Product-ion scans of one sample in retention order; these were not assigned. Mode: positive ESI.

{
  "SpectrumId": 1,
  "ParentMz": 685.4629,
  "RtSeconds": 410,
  "ions": [[80.9464,64],[140.0880,100],[238.9857,75],[256.8250,60],[284.8150,75],[318.2205,58],[346.3186,70],[352.8166,68],[391.7642,66],[487.8659,64],[492.7470,89],[543.8682,83],[550.0870,75],[683.5339,83]]
}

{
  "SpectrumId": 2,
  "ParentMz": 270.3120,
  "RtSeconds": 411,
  "ions": [[120.0812,7],[123.0438,10],[144.0078,8],[157.0037,6],[184.2030,6],[186.2247,6],[254.2535,8],[270.3152,100]]
}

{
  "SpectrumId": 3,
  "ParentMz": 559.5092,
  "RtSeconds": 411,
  "ions": [[80.9451,100],[190.9042,64],[249.0847,48],[271.9728,83],[274.8885,53],[307.3143,67],[342.7751,48],[349.2036,62],[368.0010,53],[388.9087,50],[438.9612,55],[451.9682,60],[493.4459,69],[557.4443,66]]
}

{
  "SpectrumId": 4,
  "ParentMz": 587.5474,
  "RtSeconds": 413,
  "ions": [[80.9465,7],[107.9660,10],[191.9062,10],[241.8685,9],[270.8830,7],[274.8831,8],[299.1419,30],[300.1447,12],[365.9382,8],[455.9799,8],[531.4087,10],[546.9815,9],[585.5374,23],[587.5473,100]]
}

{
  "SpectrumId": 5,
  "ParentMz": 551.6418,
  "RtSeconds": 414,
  "ions": [[82.9392,32],[122.9377,33],[216.9240,24],[270.1365,27],[280.8786,35],[295.2957,31],[298.3428,100],[304.9762,28],[356.9948,26],[476.6656,44],[532.3842,42],[533.4938,28],[547.6832,35],[549.4894,27]]
}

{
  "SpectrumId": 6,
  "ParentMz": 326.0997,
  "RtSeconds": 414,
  "ions": [[80.9475,10],[143.9898,5],[227.1202,5],[233.9091,6],[245.8808,4],[257.9883,6],[261.8917,14],[280.1077,6],[296.0477,9],[311.0700,18],[312.0796,6],[313.0742,6],[324.2708,6],[326.0950,100]]
}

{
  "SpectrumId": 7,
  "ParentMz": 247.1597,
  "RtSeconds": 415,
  "ions": [[80.9456,7],[124.0863,100],[125.0905,16],[131.9388,5],[148.0848,7],[165.1180,12],[230.1702,5]]
}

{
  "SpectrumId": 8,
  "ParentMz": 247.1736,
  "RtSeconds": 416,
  "ions": [[80.9422,9],[95.0873,4],[124.0863,100],[125.0891,14],[143.9975,5],[148.0889,3],[189.1081,4],[204.9937,2],[206.1448,7],[207.1546,3],[247.1709,11]]
}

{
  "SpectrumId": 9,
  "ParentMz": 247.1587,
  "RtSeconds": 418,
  "ions": [[85.0280,3],[124.0867,100],[125.0871,17],[133.0603,6],[148.0834,4],[187.9907,7],[189.1099,7],[234.9012,6]]
}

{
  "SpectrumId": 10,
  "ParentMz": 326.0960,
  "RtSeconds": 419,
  "ions": [[90.9745,8],[199.9793,4],[208.9630,4],[210.8810,4],[237.9335,4],[261.9024,9],[268.0558,6],[280.8534,4],[283.0772,4],[296.0564,4],[311.0721,11],[312.0754,16],[313.0786,5],[326.0945,100]]
}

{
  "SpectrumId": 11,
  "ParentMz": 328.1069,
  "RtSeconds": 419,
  "ions": [[90.9764,19],[158.9643,12],[195.0275,12],[212.0948,10],[217.8891,16],[262.8980,10],[296.0448,21],[297.0425,17],[298.0419,10],[302.9205,11],[311.0726,18],[326.0958,100],[326.3840,14],[328.1104,69]]
}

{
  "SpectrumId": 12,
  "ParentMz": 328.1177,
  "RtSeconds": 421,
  "ions": [[80.9460,6],[90.9782,9],[137.0566,7],[255.1219,11],[268.0644,7],[280.1092,7],[281.9041,9],[285.0644,17],[295.1331,11],[296.0495,10],[311.0782,24],[312.0792,21],[326.0973,100],[326.3493,7]]
}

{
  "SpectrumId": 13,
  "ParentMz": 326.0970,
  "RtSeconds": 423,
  "ions": [[93.9047,7],[124.0836,5],[158.9648,5],[198.8639,6],[198.9856,10],[208.0279,7],[214.0046,5],[244.8831,5],[261.8915,5],[270.0822,6],[286.8974,6],[296.0492,7],[311.0716,35],[326.0958,100]]
}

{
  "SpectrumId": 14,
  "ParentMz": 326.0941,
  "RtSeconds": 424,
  "ions": [[198.0922,5],[233.0444,5],[239.0839,4],[255.0504,7],[264.1096,7],[268.0577,8],[279.9114,5],[280.1105,10],[296.0427,9],[297.0626,5],[298.0525,5],[311.0773,15],[323.1005,6],[326.0974,100]]
}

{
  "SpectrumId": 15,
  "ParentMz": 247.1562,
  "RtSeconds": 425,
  "ions": [[124.0857,100],[125.0878,37],[148.0869,7],[162.9051,8],[165.1141,4],[187.1002,7],[216.1607,7],[221.9950,8],[223.9857,11]]
}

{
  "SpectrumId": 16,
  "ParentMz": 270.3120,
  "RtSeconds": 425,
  "ions": [[85.9942,75],[102.1009,69],[136.0568,73],[140.0016,40],[172.0891,56],[230.1517,100]]
}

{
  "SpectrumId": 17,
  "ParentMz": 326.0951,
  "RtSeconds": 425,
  "ions": [[90.9766,8],[128.9266,7],[158.9626,11],[228.8932,5],[243.8862,14],[253.0961,6],[254.0732,6],[258.0713,6],[283.1681,8],[286.0709,6],[286.8899,8],[296.0465,16],[311.0707,30],[326.0950,100]]
}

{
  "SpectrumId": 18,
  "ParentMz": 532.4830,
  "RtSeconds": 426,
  "ions": [[80.9444,24],[169.0970,17],[198.8617,35],[237.0728,19],[245.8622,14],[281.8536,14],[289.1041,18],[323.8200,19],[442.8200,14],[463.1066,14],[489.8118,20],[499.5226,15],[515.5524,14],[532.4864,100]]
}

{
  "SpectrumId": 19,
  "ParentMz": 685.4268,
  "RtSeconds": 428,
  "ions": [[196.8670,5],[257.9269,6],[293.9704,7],[341.0309,6],[351.0126,5],[429.0951,4],[433.7876,5],[444.0498,4],[569.3829,6],[591.3947,4],[627.8088,4],[636.0322,4],[651.3209,4],[685.4370,100]]
}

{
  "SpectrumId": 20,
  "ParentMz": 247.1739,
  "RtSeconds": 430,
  "ions": [[80.9448,8],[119.0833,3],[124.0861,100],[124.1498,5],[125.0883,4],[129.9418,3],[131.8920,4],[148.0863,11],[149.0894,3],[151.9605,5],[172.1181,3],[189.1125,6],[194.8652,8],[206.1382,17]]
}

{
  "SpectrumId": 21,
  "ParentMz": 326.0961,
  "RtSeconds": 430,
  "ions": [[82.9448,4],[90.9756,13],[158.9632,15],[165.0203,3],[233.8991,4],[243.8891,9],[244.8708,3],[261.8958,5],[269.1343,4],[273.0061,5],[296.0494,12],[311.0727,12],[312.0614,4],[326.0950,100]]
}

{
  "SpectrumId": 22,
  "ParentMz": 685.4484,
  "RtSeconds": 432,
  "ions": [[199.9232,5],[209.8932,4],[216.9169,5],[221.0772,5],[226.9475,4],[333.1754,4],[348.8970,5],[384.1555,5],[477.1501,5],[494.9917,5],[569.3842,7],[643.3495,6],[682.4018,4],[685.4395,100]]
}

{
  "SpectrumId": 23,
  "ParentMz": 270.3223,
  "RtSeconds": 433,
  "ions": [[126.1162,51],[138.9765,84],[141.9793,89],[142.9765,100],[172.0843,68],[187.2211,70],[214.0217,59],[233.0799,73],[254.2425,70]]
}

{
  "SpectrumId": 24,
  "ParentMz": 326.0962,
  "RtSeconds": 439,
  "ions": [[87.9750,6],[90.9760,6],[158.9615,15],[194.0884,9],[230.8688,10],[233.8935,8],[268.0545,7],[281.0807,7],[285.0770,14],[296.0051,6],[296.0512,47],[311.0751,23],[313.0804,14],[326.0975,100]]
}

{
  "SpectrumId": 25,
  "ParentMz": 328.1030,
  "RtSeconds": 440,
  "ions": [[82.9436,18],[90.9773,27],[158.9650,26],[180.0391,14],[207.7841,10],[212.2373,13],[235.9035,10],[268.0572,21],[280.1178,15],[285.0729,15],[296.0451,34],[311.0720,20],[326.0990,100],[326.3833,13]]
}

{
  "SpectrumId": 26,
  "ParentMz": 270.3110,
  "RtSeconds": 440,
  "ions": [[124.0864,6],[132.9880,5],[186.2206,15],[189.1202,7],[254.2574,10],[270.3144,100]]
}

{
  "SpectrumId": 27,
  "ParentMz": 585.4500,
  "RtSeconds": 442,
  "ions": [[215.1041,11],[226.9512,10],[254.9764,10],[264.8527,9],[266.8244,8],[298.1483,8],[299.1260,9],[346.7863,9],[374.9299,13],[525.8246,10],[538.5370,12],[548.2006,9],[581.7117,9],[585.4561,100]]
}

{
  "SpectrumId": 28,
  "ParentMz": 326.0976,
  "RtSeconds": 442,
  "ions": [[120.0784,9],[136.0227,8],[158.9654,14],[252.0793,11],[255.1175,12],[268.0595,19],[280.1080,19],[280.9159,10],[285.0741,20],[296.0498,39],[310.0658,20],[311.0689,33],[312.0752,13],[326.0984,100]]
}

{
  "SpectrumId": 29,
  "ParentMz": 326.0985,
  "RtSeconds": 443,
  "ions": [[90.9735,8],[120.0797,5],[205.0250,2],[205.0756,3],[233.1609,3],[244.0437,3],[264.0794,2],[268.0573,5],[270.1345,4],[296.0506,19],[311.0719,25],[312.0784,4],[313.0975,4],[326.0967,100]]
}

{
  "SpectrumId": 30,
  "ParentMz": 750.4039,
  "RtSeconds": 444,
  "ions": [[140.0701,23],[188.9505,11],[200.9543,16],[226.9477,18],[258.8281,11],[371.1707,15],[485.2345,12],[693.3359,13],[694.9815,11],[695.3437,14],[709.3773,100],[710.3848,49],[711.3839,64],[712.3936,31]]
}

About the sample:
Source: Homo sapiens
Instrument: maXis
Preparation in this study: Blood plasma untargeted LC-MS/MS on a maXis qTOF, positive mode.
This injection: treatment: probe drugs (omeprazole, dextromethorphan, caffeine, midazolam); clinical group: after antibiotics; material: blood plasma; method: LC-MS/MS positive mode maXis; time: 120 min after dosing
Project: INN - Drug Metabolism Blood
